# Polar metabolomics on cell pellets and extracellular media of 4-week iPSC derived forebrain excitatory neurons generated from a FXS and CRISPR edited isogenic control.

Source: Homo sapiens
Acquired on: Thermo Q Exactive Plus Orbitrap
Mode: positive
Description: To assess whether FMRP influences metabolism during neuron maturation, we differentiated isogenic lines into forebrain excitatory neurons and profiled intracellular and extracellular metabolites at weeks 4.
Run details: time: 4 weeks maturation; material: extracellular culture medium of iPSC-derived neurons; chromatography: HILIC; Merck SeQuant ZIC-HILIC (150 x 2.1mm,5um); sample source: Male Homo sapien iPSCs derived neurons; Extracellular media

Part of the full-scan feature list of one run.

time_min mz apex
7.75 146.081 1.1e6
7.75 217.062 1.0e6
7.75 125.071 9.3e5
7.77 86.061 4.4e6
7.77 111.075 8.8e5
7.79 93.045 1.2e6
7.82 132.066 5.2e7
7.82 292.103 2.5e6
7.84 156.077 2.3e8
7.84 110.072 5.7e7
7.84 72.081 3.8e6
7.84 157.074 2.5e6
7.84 95.061 2.3e6
7.84 162.097 1.7e6
7.84 131.118 1.4e6
7.84 114.055 1.2e6
7.84 112.087 9.7e5
7.86 258.110 2.1e7
7.86 90.055 1.0e7
7.86 118.087 5.1e6
7.86 83.061 3.2e6
7.89 132.077 4.5e7
7.89 106.087 3.3e6
7.89 156.070 1.6e6
7.89 200.041 1.6e6
7.89 156.082 1.3e6
7.91 280.092 2.9e6
7.91 129.066 1.2e6
7.94 178.059 1.2e7
7.94 86.061 3.1e6
7.94 111.056 1.6e6
7.94 138.103 1.2e6
7.94 296.066 1.0e6
7.96 88.076 4.7e6
7.96 74.061 3.1e6
7.96 367.066 2.2e6
7.96 104.107 9.1e5
7.98 90.055 1.1e7
7.98 157.074 2.3e6
7.98 129.066 2.1e6
7.98 111.092 1.9e6
7.98 369.061 8.5e5
8.01 100.113 8.7e5
8.03 132.102 6.3e6
8.03 86.097 3.6e6
8.05 101.071 1.7e6
8.08 84.045 2.3e7
8.08 169.058 7.3e6
8.10 159.149 2.0e6
8.13 113.108 3.8e6
8.13 111.056 2.0e6
8.13 130.054 1.1e6
8.13 147.081 9.7e5
8.15 171.076 1.4e7
8.15 132.102 6.1e6
8.15 131.118 3.8e6
8.15 191.040 2.6e6
8.15 151.048 1.7e6
8.15 185.032 1.2e6
8.15 152.032 9.9e5
8.15 315.115 9.3e5
8.17 147.076 1.8e8
8.17 130.050 1.6e8
8.17 84.045 3.5e7
8.17 169.058 1.2e7
8.17 116.071 6.0e6
8.17 101.071 3.6e6
8.17 148.074 1.5e6
8.20 110.072 3.0e7
8.20 234.077 3.2e6
8.20 156.070 8.6e5
8.22 74.097 8.6e6
8.22 111.092 2.1e6
8.27 365.105 8.7e6
8.27 131.118 4.7e6
8.27 115.123 1.3e6
8.27 576.193 1.1e6
8.27 90.092 8.4e5
8.29 133.061 2.5e6
8.29 111.056 1.5e6
8.29 381.079 1.1e6
8.32 132.102 5.5e6
8.36 111.092 1.8e6
8.46 111.056 1.4e6
8.53 72.081 3.7e6
8.53 250.051 1.3e6
8.55 156.077 1.1e8
8.55 132.102 6.0e6
8.55 88.076 4.6e6
8.55 150.014 2.0e6
8.55 88.040 1.0e6
8.58 106.050 1.1e7
8.60 118.061 3.1e7
8.60 111.092 2.1e6
8.67 184.073 1.3e7
8.70 74.097 8.1e6
8.70 206.055 1.1e6
8.79 111.056 9.4e5
8.84 88.076 4.7e6
8.84 86.097 2.7e6
8.84 130.159 1.5e6
8.87 74.097 8.3e6
8.94 100.113 9.6e5
8.96 296.098 2.3e6
8.96 278.087 1.2e6
8.96 276.119 1.2e6
9.06 128.954 8.3e5
9.11 74.097 8.0e6
9.25 323.108 3.3e6
9.27 88.076 4.9e6
9.27 86.097 3.8e6
9.27 241.031 1.2e6
9.30 239.106 3.2e7
9.30 116.071 1.9e7
9.30 120.081 6.5e6
9.30 130.050 5.6e6
9.30 166.086 4.0e6
9.30 162.112 3.9e6
9.30 111.092 3.4e6
9.30 206.104 2.6e6
9.30 147.076 1.9e6
9.30 84.045 1.4e6
9.30 170.081 1.1e6
9.30 132.077 1.0e6
9.30 139.123 9.9e5
9.30 95.061 8.4e5
9.32 156.077 3.8e7
9.32 113.108 3.9e6
9.32 130.159 1.4e6
9.32 111.056 8.8e5
9.37 74.097 1.2e7
9.37 239.014 2.3e6
9.39 132.102 5.1e6
9.39 88.076 5.1e6
9.39 86.097 2.7e6
9.44 74.097 1.2e7
9.47 104.107 7.4e6
9.54 104.107 4.9e7
9.56 114.092 1.6e6
9.59 282.082 1.5e6
9.63 104.103 8.8e5
9.68 104.107 1.6e8
9.68 131.118 4.3e6
9.70 88.076 4.9e6
9.70 114.092 2.1e6
9.73 130.159 1.5e6
9.75 123.056 1.8e6
9.75 104.111 9.2e5
9.78 113.108 3.7e6
9.80 88.076 5.0e6
9.80 110.072 3.7e6
9.80 90.092 1.4e6
9.85 86.097 2.2e6
9.87 142.948 8.5e5
9.92 100.113 1.0e6
9.97 265.112 3.5e7
9.97 122.072 1.1e7
9.97 144.048 4.6e6
9.99 111.092 2.3e6
10.06 156.077 1.2e7
10.06 74.097 8.8e6
10.06 132.102 3.6e6
10.09 90.092 1.1e6
10.14 139.123 8.8e5
10.16 156.077 1.2e7
10.16 88.076 5.2e6
10.16 116.071 4.0e6
10.16 113.108 3.8e6
10.16 111.092 2.5e6
10.16 86.097 2.1e6
10.16 100.113 1.0e6
10.23 74.097 9.0e6
10.26 144.048 2.1e6
10.33 130.159 1.4e6
10.35 88.076 5.3e6
10.35 132.102 3.6e6
10.35 86.097 2.0e6
10.35 131.118 1.6e6
10.40 100.113 1.0e6
10.43 156.077 1.2e7
10.43 74.097 9.7e6
10.43 110.072 3.4e6
10.50 323.145 1.4e6
10.57 86.097 1.9e6
10.57 203.150 1.9e6
10.59 130.159 1.4e6
10.64 116.071 4.2e6
10.67 222.116 5.2e6
10.67 267.174 1.0e6
10.76 123.056 2.4e6
10.79 171.149 3.6e6
10.81 87.092 8.8e5
10.84 74.097 9.0e6
10.84 130.159 1.6e6
10.88 74.097 9.4e6
10.91 88.076 5.2e6
10.91 87.092 8.5e5
10.96 100.113 1.1e6
10.98 156.077 7.9e6
11.05 74.097 8.2e6
11.08 100.113 1.0e6
11.10 87.092 8.2e5
11.30 86.097 1.8e6
11.30 265.139 1.1e6
11.37 74.097 9.0e6
11.54 116.071 6.5e6
11.54 133.097 3.1e6
11.54 115.087 9.8e5
11.59 100.113 1.1e6
11.63 74.097 9.6e6
11.66 130.159 1.6e6
11.78 100.113 1.1e6
11.85 88.076 5.3e6
11.95 74.097 8.9e6
11.95 87.092 9.1e5
12.05 123.041 1.6e6
12.12 74.097 9.5e6
12.17 137.071 8.8e6
12.19 116.071 3.7e6
12.22 128.954 1.2e6
12.24 100.113 1.1e6
12.24 90.092 9.5e5
12.26 74.097 8.4e6
12.26 87.092 8.8e5
12.29 251.160 2.2e6
12.34 116.071 3.6e6
12.39 130.086 1.2e7
12.39 84.081 4.7e6
12.39 156.077 4.1e6
12.48 156.077 4.8e6
12.48 113.108 4.6e6
12.48 116.071 3.9e6
12.48 111.092 2.4e6
12.48 130.159 1.6e6
12.48 115.123 1.6e6
12.48 90.092 1.1e6
12.51 74.097 1.2e7
12.51 84.081 1.2e7
12.51 88.076 6.4e6
12.51 87.092 1.2e6
12.51 213.099 1.0e6
12.51 234.077 1.0e6
12.51 139.123 8.7e5
12.53 130.086 3.0e7
12.53 191.077 2.1e6
12.53 191.103 1.6e6
12.53 169.095 1.1e6
12.55 147.113 5.2e7
12.55 116.071 4.0e6
12.55 148.116 3.8e6
12.55 132.102 2.8e6
12.55 358.201 2.3e6
12.58 84.081 1.2e7
12.58 111.092 2.4e6
12.58 129.103 1.9e6
12.58 100.113 1.2e6
12.58 90.092 1.1e6
12.60 368.221 8.5e5
12.60 96.081 8.2e5
12.63 74.097 9.0e6
12.75 116.071 4.0e6
12.80 74.097 1.0e7
12.80 123.056 2.3e6
12.84 132.102 2.7e6
12.84 131.118 1.6e6
12.84 128.071 8.9e5
12.96 130.159 1.5e6
12.99 86.097 1.3e6
13.01 113.108 4.5e6
13.04 175.119 1.1e8
13.04 197.101 2.5e6
13.04 176.116 1.5e6
13.04 158.093 9.7e5
13.06 181.139 2.1e6
13.08 386.207 1.7e6
13.08 219.109 1.2e6
13.11 116.071 4.4e6
13.11 130.098 9.4e5
13.13 87.092 1.2e6
13.13 219.083 1.1e6
13.13 112.087 8.7e5
13.16 88.076 6.4e6
13.18 114.092 1.2e6
13.20 86.097 1.1e6
13.28 74.097 1.1e7
13.28 130.159 1.6e6
13.28 112.087 1.5e6
13.28 86.097 1.3e6
13.28 100.113 1.2e6
13.30 113.108 4.4e6
13.35 123.055 2.3e6
13.49 114.092 1.3e6
13.52 88.076 6.0e6
13.62 74.097 1.1e7
13.62 132.102 2.1e6
13.76 123.041 1.6e6
13.79 88.076 5.9e6
13.79 130.159 1.5e6
13.79 114.092 1.3e6
13.81 123.056 2.5e6
13.83 88.076 5.9e6
13.83 87.092 1.1e6
13.83 112.087 8.2e5
13.86 74.097 1.1e7
13.86 115.123 1.5e6
13.86 130.159 1.5e6
13.91 88.076 6.2e6
13.95 74.097 1.0e7
14.00 130.159 1.5e6
14.05 132.102 2.1e6
14.15 171.149 4.2e6
14.17 74.097 1.1e7
14.17 88.076 6.3e6
14.17 130.159 1.6e6
14.17 139.123 8.3e5
14.20 123.056 2.6e6
14.27 74.097 1.1e7
14.29 114.092 1.4e6
14.56 132.102 1.9e6
14.58 114.092 1.4e6
14.58 139.123 8.2e5
14.68 113.108 4.6e6
14.68 72.081 3.2e6
14.68 123.056 2.7e6
14.68 130.159 1.7e6
14.71 74.097 1.2e7
14.71 88.076 6.6e6
14.71 115.123 1.4e6
14.83 88.076 6.3e6
14.88 130.159 1.6e6
14.95 132.102 1.9e6
15.05 88.076 6.4e6
15.05 72.081 3.5e6
15.05 114.092 1.5e6
15.12 88.076 6.4e6
15.12 130.159 1.7e6
15.14 74.097 1.2e7
15.24 123.041 1.7e6
15.26 171.149 4.0e6
15.36 88.076 6.4e6
15.51 72.081 3.6e6
15.53 114.092 1.5e6
15.55 74.097 1.2e7
15.55 88.076 6.7e6
15.60 114.092 1.5e6
15.77 74.097 1.2e7
15.77 128.954 2.2e6
15.89 123.056 3.1e6
15.92 72.081 3.9e6
15.92 114.092 1.5e6
16.06 114.092 1.5e6
16.13 72.081 3.9e6
16.18 74.097 1.2e7
16.18 114.092 1.5e6
16.23 88.076 6.8e6
16.30 123.056 3.1e6
